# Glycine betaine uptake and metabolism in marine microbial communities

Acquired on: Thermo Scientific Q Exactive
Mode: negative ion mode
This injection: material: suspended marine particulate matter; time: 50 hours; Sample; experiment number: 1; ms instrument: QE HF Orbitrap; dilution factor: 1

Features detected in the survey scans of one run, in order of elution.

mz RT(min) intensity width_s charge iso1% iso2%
131.0352 2.94 9.1e5 4 - - -
123.0552 2.94 8.7e5 4 - - -
121.0508 2.94 8.6e5 4 - - -
148.0506 2.94 8.3e5 4 - - -
110.0348 2.94 8.2e5 4 - - -
81.0446 2.94 8.2e5 4 - - -
157.0510 2.94 8.0e5 4 - - -
134.0349 2.94 7.9e5 4 - - -
66.0085 2.94 7.9e5 7 - - -
82.0286 2.94 7.6e5 4 - - -
65.9972 2.94 7.6e5 6 - - -
163.0616 2.94 7.6e5 4 - - -
114.9351 2.94 7.4e5 80 - - -
133.0509 2.94 7.3e5 4 - - -
150.0663 2.94 7.2e5 4 - - -
186.0779 2.94 7.2e5 4 - - -
105.0446 2.94 7.1e5 5 - - -
124.0505 2.94 6.5e5 4 - - -
147.0666 2.94 6.5e5 4 - - -
99.0188 2.94 6.3e5 4 - - -
111.0552 2.94 6.3e5 4 - - -
159.0668 2.94 6.1e5 4 - - -
138.0662 2.94 5.8e5 7 - - -
95.0239 2.94 5.4e5 4 - - -
122.0348 2.94 5.3e5 4 - - -
96.0555 2.94 4.8e5 4 - - -
162.0664 2.94 4.7e5 4 - - -
108.0191 2.94 4.6e5 3 - - -
149.0458 2.94 4.5e5 8 - - -
175.0617 2.94 4.5e5 4 - - -
108.0555 2.94 4.3e5 5 - - -
177.0774 2.94 3.6e5 7 - - -
97.0395 2.94 3.6e5 5 - - -
173.0823 2.94 3.5e5 5 - - -
162.0775 2.94 3.5e5 7 - - -
189.0774 2.94 3.5e5 5 - - -
198.0779 2.94 3.5e5 11 - - -
146.0714 2.94 3.5e5 4 - - -
135.0666 2.94 3.1e5 5 - - -
74.0235 2.94 2.8e5 8 - - -
161.0459 2.94 2.7e5 7 - - -
184.0622 2.94 2.4e5 6 - - -
173.0460 2.94 2.1e5 7 - - -
165.0773 2.94 2.1e5 9 - - -
117.0185 2.94 1.9e5 12 - - -
146.0350 2.94 1.8e5 6 - - -
111.0188 2.94 1.8e5 11 - - -
190.0728 2.94 1.7e5 8 - - -
152.0456 2.94 1.4e5 7 - - -
239.1399 2.94 1.2e5 9 - - -
227.2013 2.94 1.2e5 24 - - -
61.0000 2.96 9.2e5 7 - - -
126.9518 2.96 1.3e5 10 - - -
196.9099 3.00 1.8e5 20 - - -
183.0668 3.00 1.4e5 6 - - -
60.9671 3.03 7.7e5 7 - - -
60.8695 3.03 7.4e5 7 - - -
87.0188 3.03 1.4e5 68 - - -
96.9762 3.03 9.8e4 10 - - -
60.9840 3.05 7.8e5 7 - - -
337.9061 3.06 9.3e5 215 - - -
61.0268 3.06 3.2e5 35 - - -
164.0345 3.06 2.4e5 42 - - -
61.0274 3.08 2.6e5 10 - - -
61.9983 3.08 2.6e5 14 - - -
228.9316 3.08 2.5e5 80 - - -
162.9592 3.10 2.3e5 63 - - -
146.9650 3.10 1.3e5 10 - - -
76.9868 3.11 5.0e5 10 - - -
137.0346 3.11 1.7e5 18 - - -
167.0567 3.11 1.4e5 7 - - -
99.9246 3.11 1.2e5 26 - - -
146.0237 3.13 9.6e4 18 - - -
154.0865 3.14 1.6e5 24 - - -
80.9155 3.17 8.9e4 7 - - -
171.1019 3.19 9.4e4 7 - - -
102.0548 3.20 1.5e5 14 - - -
108.0555 3.20 1.2e5 7 - - -
141.0003 3.20 8.8e4 7 - - -
129.0547 3.25 1.3e5 6 - - -
60.9792 3.27 2.7e5 20 - - -
60.8696 3.28 8.4e5 13 - - -
61.1144 3.30 9.0e5 17 - - -
128.0342 3.33 1.5e5 16 - - -
336.3274 3.33 1.2e5 17 - - -
80.9156 3.33 1.2e5 8 - - -
239.1126 3.33 1.1e5 9 - - -
256.2362 3.34 3.2e5 124 - - -
90.9701 3.34 1.2e5 13 - - -
118.0399 3.36 9.6e5 6 - - -
157.0511 3.36 9.0e5 4 - - -
105.0446 3.36 8.2e5 6 - - -
121.0508 3.36 7.8e5 9 - - -
133.0508 3.36 7.5e5 6 - - -
159.0667 3.36 7.1e5 7 - - -
147.0667 3.36 5.7e5 6 - - -
173.0824 3.36 5.2e5 7 - - -
198.0780 3.36 4.9e5 7 - - -
144.0557 3.36 4.7e5 6 - - -
172.0621 3.36 4.4e5 6 - - -
162.0664 3.36 4.0e5 10 - - -
200.0937 3.36 3.7e5 7 - - -
210.0782 3.36 3.6e5 6 - - -
60.9565 3.36 3.4e5 26 - - -
189.0774 3.36 3.4e5 10 - - -
146.0714 3.36 3.3e5 7 - - -
202.0729 3.36 3.1e5 7 - - -
216.0887 3.36 2.6e5 8 - - -
174.0777 3.36 2.5e5 8 - - -
187.0617 3.36 2.1e5 7 - - -
119.0604 3.36 2.0e5 9 - - -
239.1060 3.36 1.9e5 7 - - -
134.8935 3.36 8.3e4 5 - - -
116.9333 3.38 3.5e5 61 - - -
129.0910 3.38 2.0e5 33 - - -
92.0242 3.39 6.6e5 5 - - -
163.0617 3.39 6.1e5 6 - - -
186.0778 3.39 6.0e5 9 - - -
134.0349 3.39 5.3e5 6 - - -
136.0506 3.39 5.1e5 9 - - -
122.0348 3.39 3.6e5 7 - - -
175.0618 3.39 3.5e5 11 - - -
177.0774 3.39 2.7e5 8 - - -
93.0082 3.39 2.4e5 7 - - -
190.0729 3.39 2.0e5 7 - - -
137.0346 3.39 1.8e5 47 - - -
134.0713 3.39 1.5e5 6 - - -
227.2013 3.39 1.4e5 7 - - -
114.0185 3.41 2.1e5 28 - - -
61.0051 3.41 2.0e5 8 - - -
87.0076 3.42 1.3e5 20 - - -
87.0439 3.45 6.0e5 129 - - -
110.9746 3.45 4.0e5 22 - - -
96.9762 3.45 1.3e5 50 - - -
61.0033 3.48 4.1e5 11 - - -
117.0182 3.50 1.5e5 7 - - -
123.9009 3.50 1.1e5 7 - - -
93.0333 3.52 6.3e5 136 - - -
60.9794 3.52 3.2e5 7 - - -
239.1399 3.52 1.1e5 8 - - -
227.2013 3.53 1.7e5 52 - - -
92.0494 3.53 1.5e5 18 - - -
191.0933 3.53 1.4e5 10 - - -
95.9789 3.55 1.7e5 48 - - -
102.0549 3.55 1.2e5 18 - - -
281.2484 3.55 9.0e4 10 - - -
82.9529 3.56 3.0e5 18 - - -
96.0079 3.58 1.2e5 14 - - -
120.0555 3.59 9.2e5 4 - - -
145.0509 3.59 9.2e5 10 - - -
121.0508 3.59 8.3e5 10 - - -
171.0667 3.59 5.9e5 14 - - -
198.0779 3.59 3.1e5 14 - - -
123.0665 3.59 3.0e5 11 - - -
187.0618 3.59 2.0e5 11 - - -
190.0728 3.59 1.9e5 14 - - -
122.9664 3.59 1.3e5 18 - - -
336.3270 3.59 9.9e4 7 - - -
136.0506 3.61 7.4e5 5 - - -
163.0616 3.61 7.2e5 7 - - -
133.0509 3.61 6.6e5 17 - - -
95.0239 3.61 4.0e5 11 - - -
162.0776 3.61 2.7e5 50 - - -
165.0773 3.61 1.9e5 22 - - -
185.0823 3.61 1.7e5 7 - - -
184.0622 3.61 1.6e5 7 - - -
94.0285 3.61 1.4e5 10 - - -
228.0887 3.61 1.1e5 9 - - -
141.0005 3.62 1.3e5 15 - - -
171.1016 3.62 7.7e4 7 - - -
117.0182 3.64 1.2e5 5 - - -
60.9738 3.66 1.8e5 21 - - -
119.0603 3.66 1.7e5 26 - - -
108.0384 3.66 1.4e5 10 - - -
218.1045 3.66 1.0e5 9 - - -
186.0063 3.69 4.5e5 18 - - -
560.8758 3.69 2.3e5 34 - - -
239.1058 3.69 1.6e5 14 - - -
562.8737 3.69 1.4e5 9 - - -
133.0397 3.69 1.3e5 7 - - -
239.1126 3.69 8.2e4 16 - - -
87.0187 3.69 7.9e4 9 - - -
128.0342 3.72 1.5e5 8 - - -
61.0021 3.73 7.0e5 8 - - -
100.0392 3.73 1.8e5 36 - - -
210.0780 3.73 1.6e5 10 - - -
336.3274 3.73 1.4e5 4 - - -
60.9797 3.75 3.0e5 16 - - -
81.0445 3.76 8.1e5 6 - - -
110.0348 3.76 7.5e5 7 - - -
148.0506 3.76 7.4e5 7 - - -
131.0352 3.76 7.3e5 7 - - -
111.0552 3.76 6.9e5 7 - - -
124.0505 3.76 6.9e5 7 - - -
123.0552 3.76 6.8e5 14 - - -
159.0667 3.76 6.2e5 16 - - -
122.0348 3.76 6.1e5 5 - - -
138.0661 3.76 5.1e5 6 - - -
99.0188 3.76 4.8e5 7 - - -
107.0239 3.76 3.9e5 24 - - -
96.0555 3.76 3.8e5 21 - - -
121.0396 3.76 3.2e5 11 - - -
108.0555 3.76 3.0e5 17 - - -
111.0188 3.76 2.2e5 15 - - -
227.9240 3.76 2.0e5 24 - - -
162.9592 3.76 2.0e5 33 - - -
119.0239 3.76 1.5e5 11 - - -
61.9982 3.80 2.1e5 10 - - -
168.9986 3.80 1.6e5 19 - - -
172.9571 3.84 1.4e5 12 - - -
336.3273 3.84 1.1e5 12 - - -
141.0005 3.86 1.1e5 11 - - -
121.0508 3.87 9.1e5 8 - - -
136.0506 3.87 7.8e5 7 - - -
60.9666 3.87 7.6e5 12 - - -
163.0616 3.87 7.0e5 9 - - -
68.0129 3.87 6.5e5 8 - - -
110.0348 3.87 6.5e5 5 - - -
123.0553 3.87 6.4e5 7 - - -
138.0662 3.87 6.4e5 6 - - -
82.0286 3.87 6.3e5 6 - - -
134.0349 3.87 6.1e5 11 - - -
150.0663 3.87 6.1e5 18 - - -
147.0666 3.87 6.1e5 7 - - -
148.0506 3.87 6.0e5 6 - - -
186.0778 3.87 6.0e5 17 - - -
159.0668 3.87 5.7e5 7 - - -
118.0399 3.87 5.4e5 6 - - -
66.0085 3.87 5.0e5 5 - - -
177.0774 3.87 4.8e5 12 - - -
173.0824 3.87 4.3e5 13 - - -
175.0617 3.87 4.1e5 18 - - -
149.0458 3.87 3.1e5 7 - - -
97.0395 3.87 3.0e5 5 - - -
134.0713 3.87 2.8e5 7 - - -
190.0728 3.87 2.6e5 10 - - -
74.0234 3.87 2.3e5 9 - - -
125.0345 3.87 2.1e5 7 - - -
160.0508 3.87 2.0e5 16 - - -
213.0889 3.87 2.0e5 9 - - -
191.0933 3.87 2.0e5 16 - - -
160.0620 3.87 1.9e5 16 - - -
216.0886 3.87 1.7e5 16 - - -
135.0554 3.87 1.7e5 28 - - -
161.0824 3.87 1.6e5 16 - - -
61.0275 3.89 1.4e5 6 - - -
189.0774 3.90 3.9e5 12 - - -
198.0780 3.90 3.4e5 7 - - -
135.0665 3.90 3.0e5 27 - - -
210.0780 3.90 2.5e5 8 - - -
61.0053 3.90 2.2e5 21 - - -
200.0936 3.90 2.1e5 21 - - -
325.1844 3.90 2.0e5 30 - - -
225.0890 3.90 1.9e5 11 - - -
146.0349 3.90 1.5e5 15 - - -
239.1058 3.90 1.3e5 7 - - -
148.0619 3.90 1.2e5 7 - - -
96.0079 3.90 1.2e5 5 - - -
154.0864 3.92 1.3e5 23 - - -
87.0188 3.92 9.3e4 7 - - -
76.9868 3.94 3.5e5 8 - - -
297.1529 3.94 7.3e4 7 - - -
239.1398 3.95 1.5e5 25 - - -
103.0389 3.95 1.3e5 19 - - -
137.9395 3.95 1.2e5 29 - - -
61.0358 3.97 2.9e5 37 - - -
311.1689 3.97 1.7e5 58 - - -
87.0075 3.98 1.6e5 56 - - -
202.0730 4.01 1.7e5 6 - - -
108.0555 4.01 1.5e5 7 - - -
109.0507 4.01 1.1e5 6 - - -
95.9789 4.03 1.5e5 23 - - -
105.0446 4.04 8.7e5 4 - - -
171.0668 4.04 7.2e5 6 - - -
118.0399 4.04 7.2e5 7 - - -
90.0085 4.04 6.5e5 7 - - -
133.0509 4.04 6.1e5 7 - - -
157.0510 4.04 5.6e5 5 - - -
172.0621 4.04 4.0e5 7 - - -
162.0664 4.04 3.7e5 17 - - -
122.0348 4.04 3.4e5 9 - - -
144.0557 4.04 3.3e5 32 - - -
116.0243 4.04 2.1e5 7 - - -
239.1054 4.04 1.8e5 5 - - -
188.0931 4.04 1.6e5 29 - - -
174.0777 4.04 1.3e5 6 - - -
102.0547 4.06 1.4e5 18 - - -
110.0429 4.06 1.1e5 7 - - -
121.0395 4.06 1.1e5 6 - - -
227.9188 4.09 2.3e5 7 - - -
87.0187 4.09 1.4e5 8 - - -
154.0865 4.09 1.2e5 11 - - -
115.0753 4.11 5.3e5 145 - - -
60.8696 4.17 7.5e5 13 - - -
211.9461 4.17 1.9e5 6 - - -
209.9485 4.18 7.9e5 8 - - -
114.9349 4.18 4.9e5 4 - - -
61.9982 4.20 2.0e5 14 - - -
92.0493 4.20 1.6e5 47 - - -
88.0027 4.21 1.6e5 15 - - -
137.9395 4.23 9.8e4 21 - - -
172.0621 4.25 1.7e5 7 - - -
114.9350 4.26 5.3e5 5 - - -
188.0929 4.26 1.3e5 16 - - -
60.8696 4.32 7.6e5 5 - - -
60.9671 4.32 7.4e5 9 - - -
194.9051 4.32 1.1e5 6 - - -
61.0171 4.34 8.0e5 5 - - -
213.0884 4.34 1.9e5 7 - - -
187.0618 4.34 1.4e5 10 - - -
184.0620 4.34 1.2e5 8 - - -
89.0231 4.34 1.1e5 14 - - -
121.0508 4.35 7.0e5 7 - - -
131.0352 4.35 5.7e5 7 - - -
133.0509 4.35 5.2e5 8 - - -
157.0510 4.35 4.1e5 9 - - -
146.0713 4.35 2.7e5 11 - - -
172.0620 4.35 2.6e5 5 - - -
165.0772 4.35 2.0e5 6 - - -
161.0459 4.35 1.9e5 8 - - -
164.0821 4.35 1.4e5 8 - - -
72.9919 4.35 1.1e5 8 - - -
183.0668 4.35 8.9e4 6 - - -
123.0552 4.37 6.8e5 8 - - -
68.0129 4.37 6.4e5 10 - - -
105.0446 4.37 6.2e5 7 - - -
130.0399 4.37 6.0e5 11 - - -
136.0505 4.37 5.8e5 8 - - -
81.0445 4.37 5.7e5 4 - - -
148.0506 4.37 5.7e5 8 - - -
134.0349 4.37 5.6e5 12 - - -
163.0616 4.37 5.5e5 7 - - -
110.0347 4.37 5.3e5 6 - - -
124.0505 4.37 4.8e5 5 - - -
111.0552 4.37 4.7e5 7 - - -
159.0666 4.37 4.2e5 9 - - -
138.0661 4.37 4.2e5 8 - - -
122.0348 4.37 3.8e5 8 - - -
95.0238 4.37 3.7e5 8 - - -
177.0773 4.37 3.4e5 10 - - -
173.0823 4.37 3.3e5 7 - - -
162.0663 4.37 3.3e5 8 - - -
144.0557 4.37 2.5e5 17 - - -
189.0775 4.37 2.0e5 13 - - -
108.0554 4.37 2.0e5 12 - - -
123.0664 4.37 1.9e5 6 - - -
63.9994 4.37 1.7e5 17 - - -
202.0729 4.37 1.1e5 6 - - -
281.2485 4.37 9.1e4 10 - - -
82.0286 4.39 7.4e5 7 - - -
150.0662 4.39 5.4e5 7 - - -
149.0458 4.39 3.1e5 6 - - -
74.0234 4.39 2.6e5 15 - - -
198.0779 4.39 2.2e5 17 - - -
100.0391 4.39 2.2e5 20 - - -
111.0187 4.39 2.0e5 10 - - -
173.0459 4.39 2.0e5 7 - - -
116.0242 4.39 1.9e5 10 - - -
90.0085 4.39 1.8e5 10 - - -
102.0548 4.39 1.3e5 10 - - -
216.0887 4.39 1.3e5 6 - - -
185.0823 4.39 1.1e5 6 - - -
60.8696 4.40 7.1e5 9 - - -
129.0910 4.40 1.9e5 115 - - -
61.0358 4.42 2.8e5 25 - - -
154.0864 4.42 1.3e5 21 - - -
114.9350 4.43 5.6e5 9 - - -
227.9201 4.43 2.3e5 21 - - -
213.0729 4.45 1.7e5 21 - - -
157.0114 4.45 1.2e5 6 - - -
239.1127 4.46 1.0e5 12 - - -
114.9350 4.50 6.2e5 14 - - -
61.0048 4.51 2.5e5 36 - - -
60.9788 4.53 2.7e5 21 - - -
81.0445 4.54 9.1e5 5 - - -
134.0349 4.54 8.9e5 4 - - -
121.0508 4.54 8.9e5 5 - - -
163.0615 4.54 8.8e5 6 - - -
148.0506 4.54 8.7e5 4 - - -
110.0348 4.54 8.2e5 5 - - -
111.0552 4.54 7.8e5 6 - - -
130.0399 4.54 7.6e5 8 - - -
123.0552 4.54 7.5e5 5 - - -
150.0663 4.54 7.3e5 4 - - -
159.0667 4.54 7.2e5 5 - - -
65.9972 4.54 7.0e5 6 - - -
124.0505 4.54 7.0e5 7 - - -
122.0349 4.54 6.9e5 4 - - -
131.0352 4.54 6.9e5 5 - - -
186.0777 4.54 6.5e5 7 - - -
99.0188 4.54 6.5e5 5 - - -
138.0662 4.54 6.4e5 7 - - -
95.0238 4.54 5.6e5 7 - - -
107.0239 4.54 4.5e5 5 - - -
96.0555 4.54 4.0e5 7 - - -
161.0824 4.54 3.4e5 8 - - -
198.0780 4.54 3.0e5 6 - - -
214.0804 4.54 2.0e5 31 - - -
88.0027 4.56 1.3e5 17 - - -
60.9565 4.57 3.3e5 29 - - -
